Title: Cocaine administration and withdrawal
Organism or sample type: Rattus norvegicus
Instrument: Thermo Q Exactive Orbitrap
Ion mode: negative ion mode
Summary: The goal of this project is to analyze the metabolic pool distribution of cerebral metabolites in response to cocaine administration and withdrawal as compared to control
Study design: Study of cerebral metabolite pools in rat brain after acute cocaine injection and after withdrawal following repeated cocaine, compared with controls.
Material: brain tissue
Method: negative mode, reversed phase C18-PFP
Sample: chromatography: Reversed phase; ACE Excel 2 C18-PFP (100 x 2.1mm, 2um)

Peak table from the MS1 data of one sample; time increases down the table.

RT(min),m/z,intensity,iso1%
6.19,412.2,1.1e4,-
6.19,882.3,1.0e4,-
6.19,986.3,9.2e3,-
6.19,929.2,9.2e3,-
6.19,780.5,9.0e3,-
6.19,712.3,8.7e3,-
6.19,706.6,8.3e3,-
6.19,439.4,7.6e3,-
6.19,377.1,7.3e3,-
6.19,593.2,7.1e3,-
6.19,122.1,6.9e3,-
6.19,521.6,6.1e3,-
6.19,422.0,6.0e4,-
6.19,916.2,2.8e4,82
6.19,435.1,1.8e4,25
6.19,893.2,1.4e4,-
6.19,632.0,1.2e4,-
6.19,992.0,1.2e4,-
6.19,667.5,1.0e4,-
6.19,905.4,8.4e3,-
6.19,989.8,7.7e3,-
6.19,616.4,7.5e3,-
6.19,688.6,7.3e3,-
6.19,503.5,7.1e3,-
6.19,577.5,7.1e3,-
6.19,906.9,6.0e3,-
6.20,977.4,1.3e4,-
6.20,844.5,1.2e4,-
6.20,936.3,9.7e3,-
6.20,951.5,9.6e3,-
6.20,991.1,9.3e3,-
6.20,457.1,8.2e3,-
6.20,546.6,8.1e3,-
6.20,609.4,6.5e3,-
6.21,886.3,3.8e4,-
6.21,914.1,2.7e4,-
6.21,955.9,2.0e4,-
6.21,830.8,1.6e4,-
6.21,638.8,1.4e4,-
6.21,842.7,1.0e4,-
6.21,745.5,7.9e3,-
6.21,801.2,7.1e3,-
6.21,796.7,6.0e3,-
6.21,161.0,6.0e3,-
6.22,901.3,3.1e4,-
6.22,861.3,2.9e4,-
6.22,938.9,2.2e4,-
6.22,441.3,1.7e4,26
6.22,904.3,1.3e4,-
6.22,929.6,1.3e4,-
6.22,693.5,1.2e4,33
6.22,974.6,1.2e4,-
6.22,868.4,9.8e3,-
6.22,881.8,9.5e3,-
6.22,407.5,6.3e3,-
6.22,763.9,5.9e3,-
6.22,914.9,2.8e4,-
6.22,960.5,1.6e4,-
6.22,924.2,1.5e4,-
6.22,918.9,1.1e4,-
6.22,704.6,6.2e3,-
6.23,946.6,1.7e4,-
6.23,864.3,1.7e4,-
6.23,425.4,1.3e4,-
6.23,970.4,1.2e4,-
6.23,962.2,1.1e4,-
6.23,982.3,1.0e4,-
6.23,967.4,8.4e3,-
6.23,926.3,8.3e3,-
6.23,691.6,7.8e3,-
6.23,611.6,6.9e3,-
6.24,895.0,5.7e4,-
6.24,835.4,5.1e4,-
6.24,896.9,3.1e4,-
6.24,978.5,2.5e4,91
6.24,950.2,2.3e4,60
6.24,958.0,2.0e4,82
6.24,911.2,1.9e4,-
6.24,595.6,1.3e4,-
6.24,993.0,1.3e4,70
6.24,908.4,1.2e4,-
6.24,933.8,1.0e4,72
6.24,985.0,1.0e4,-
6.24,680.7,9.2e3,-
6.24,855.3,9.1e3,-
6.24,781.5,9.0e3,-
6.24,379.6,7.4e3,-
6.24,322.4,6.8e3,-
6.24,729.6,6.7e3,-
6.24,939.3,3.4e4,53
6.24,798.6,2.3e4,-
6.24,396.8,2.2e4,-
6.24,966.0,1.3e4,-
6.24,941.9,1.3e4,-
6.24,881.0,1.0e4,-
6.24,352.6,9.4e3,-
6.24,955.4,8.6e3,-
6.24,995.9,8.4e3,65
6.24,998.5,7.8e3,73
6.24,927.8,7.6e3,-
6.24,785.0,5.9e3,-
6.25,398.1,5.8e4,-
6.25,372.3,3.7e4,-
6.25,951.9,1.9e4,52
6.25,286.8,1.2e4,-
6.25,687.3,9.7e3,28
6.25,250.3,9.6e3,-
6.25,981.6,8.8e3,-
6.25,969.1,7.7e3,44
6.25,818.5,7.1e3,-
6.25,485.8,7.1e3,-
6.25,792.8,7.0e3,-
6.26,339.4,6.1e4,29
6.26,328.9,4.1e4,27
6.26,354.3,3.0e4,-
6.26,397.7,3.0e4,-
6.26,984.3,1.1e4,-
6.26,988.7,1.0e4,-
6.26,911.8,9.0e3,-
6.26,970.9,8.8e3,-
6.26,983.0,8.6e3,-
6.26,711.0,7.9e3,41
6.26,775.7,7.9e3,32
6.26,742.5,7.3e3,-
6.26,922.0,6.2e3,-
6.26,853.3,6.2e3,-
6.26,962.8,6.1e3,-
6.27,287.3,1.6e4,-
6.27,185.0,1.5e4,-
6.27,966.9,1.3e4,-
6.27,930.6,1.2e4,-
6.27,184.1,1.2e4,-
6.27,348.7,7.8e3,-
6.27,923.9,6.7e3,-
6.27,772.1,6.6e3,-
6.27,575.0,6.1e3,-
6.27,440.6,2.6e4,-
6.27,370.8,1.6e4,-
6.27,264.5,9.0e3,-
6.27,454.5,7.7e3,-
6.27,189.0,7.2e3,-
6.27,568.6,6.6e3,-
6.27,685.5,6.0e3,-
6.28,400.9,4.6e4,-
6.28,484.7,2.7e4,-
6.28,144.9,2.1e4,-
6.28,272.8,1.8e4,-
6.28,167.0,1.0e4,-
6.28,612.9,8.5e3,-
6.28,206.8,7.6e3,-
6.29,356.7,3.0e4,8
6.29,264.8,8.4e3,-
6.29,436.9,7.8e3,-
6.29,440.0,7.0e3,-
6.29,520.7,6.0e3,-
6.30,522.3,1.7e4,-
6.30,619.4,7.7e3,-
6.31,250.8,2.2e4,-
6.31,228.8,1.8e4,-
6.31,101.0,1.4e4,9
